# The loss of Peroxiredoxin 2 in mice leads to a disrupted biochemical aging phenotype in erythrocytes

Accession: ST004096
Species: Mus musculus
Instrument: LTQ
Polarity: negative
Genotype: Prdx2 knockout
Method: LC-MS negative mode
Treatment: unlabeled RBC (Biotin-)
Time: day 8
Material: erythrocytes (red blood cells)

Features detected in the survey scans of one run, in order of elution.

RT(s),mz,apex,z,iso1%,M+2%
194,312.4,2.3e3,-,-,-
194,250.2,1.8e3,-,-,-
195,467.0,1.5e3,-,-,-
195,542.3,1.3e3,-,-,-
195,433.8,1.5e3,-,-,-
195,504.5,1.4e3,-,-,-
196,197.0,5.7e3,-,-,-
196,234.1,1.9e3,-,-,-
196,272.9,1.8e3,-,-,-
196,462.6,1.7e3,-,-,-
196,296.3,1.5e3,-,-,-
196,432.6,1.3e3,-,-,-
196,202.3,5.0e3,-,-,-
196,258.5,1.6e3,-,-,-
196,249.1,1.5e3,-,-,-
196,441.9,1.5e3,-,-,-
196,265.1,1.4e3,-,-,-
197,456.4,2.0e3,-,-,-
197,329.7,1.9e3,-,-,-
197,304.4,1.5e3,-,-,-
197,367.6,1.4e3,-,-,-
197,517.3,1.4e3,-,-,-
197,240.1,7.3e3,-,-,-
197,330.7,3.1e3,-,-,-
197,526.3,2.3e3,-,-,-
198,373.4,2.2e3,-,-,-
198,303.3,1.6e3,-,-,-
198,217.1,3.1e3,-,-,-
199,314.3,1.4e3,-,-,-
199,735.5,3.3e3,1,40,-
199,372.7,2.9e3,-,-,-
199,300.8,2.5e3,-,-,-
199,312.8,2.1e3,-,-,-
199,503.7,1.5e3,-,-,-
200,417.8,1.4e3,-,-,-
201,327.1,1.8e3,-,-,-
201,338.5,1.4e3,-,-,-
201,640.4,1.4e3,-,-,-
201,548.9,1.3e3,-,-,-
201,331.1,2.1e3,-,-,-
